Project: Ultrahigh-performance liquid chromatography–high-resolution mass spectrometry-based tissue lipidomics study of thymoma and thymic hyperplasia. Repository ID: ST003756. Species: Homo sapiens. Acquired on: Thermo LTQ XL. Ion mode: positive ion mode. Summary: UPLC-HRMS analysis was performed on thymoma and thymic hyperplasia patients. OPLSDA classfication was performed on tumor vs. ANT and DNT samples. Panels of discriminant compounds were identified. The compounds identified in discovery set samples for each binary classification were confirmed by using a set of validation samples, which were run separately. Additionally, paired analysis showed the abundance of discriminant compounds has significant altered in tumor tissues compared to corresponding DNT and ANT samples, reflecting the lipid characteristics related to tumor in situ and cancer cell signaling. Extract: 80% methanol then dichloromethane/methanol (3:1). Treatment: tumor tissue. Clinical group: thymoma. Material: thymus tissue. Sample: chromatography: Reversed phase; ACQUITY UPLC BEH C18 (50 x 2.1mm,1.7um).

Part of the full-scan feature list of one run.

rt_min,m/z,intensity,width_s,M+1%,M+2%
17.26,877.109,1.0e4,7,126,-
17.26,225.957,9.5e3,7,-,-
17.26,226.210,9.4e3,8,-,-
17.26,960.890,9.2e3,8,-,-
17.26,1142.275,8.5e3,9,-,-
17.26,617.956,7.8e3,8,-,-
17.28,957.864,3.1e4,13,51,-
17.28,903.771,2.1e4,6,-,-
17.28,854.794,1.7e4,5,-,-
17.28,877.009,1.7e4,5,-,-
17.28,429.137,1.5e4,8,-,-
17.28,877.662,1.4e4,7,-,-
17.28,212.699,1.4e4,7,-,-
17.28,225.707,1.4e4,7,-,-
17.28,876.543,1.2e4,5,102,-
17.28,198.679,1.1e4,7,-,-
17.28,859.771,1.1e4,7,-,-
17.28,965.554,1.1e4,8,-,-
17.28,877.089,1.0e4,6,-,-
17.28,871.715,1.0e4,5,54,-
17.28,877.985,1.0e4,5,-,-
17.28,877.173,8.8e3,5,-,-
17.28,241.391,8.6e3,7,-,-
17.29,876.732,4.5e4,8,-,-
17.29,750.541,3.6e4,7,67,-
17.29,196.805,3.2e4,6,-,-
17.29,881.822,3.0e4,7,-,-
17.29,877.867,3.0e4,7,46,-
17.29,902.867,2.2e4,12,-,-
17.29,876.640,2.0e4,7,80,-
17.29,923.741,1.2e4,9,60,-
17.29,903.886,1.1e4,7,-,-
17.31,855.740,3.3e4,8,41,-
17.31,528.306,2.8e4,7,47,-
17.31,933.865,2.5e4,7,21,-
17.31,908.771,1.9e4,10,37,-
17.31,273.493,1.8e4,11,-,-
17.31,898.730,1.4e4,9,-,-
17.31,198.685,1.4e4,13,-,-
17.32,956.860,4.6e4,13,-,-
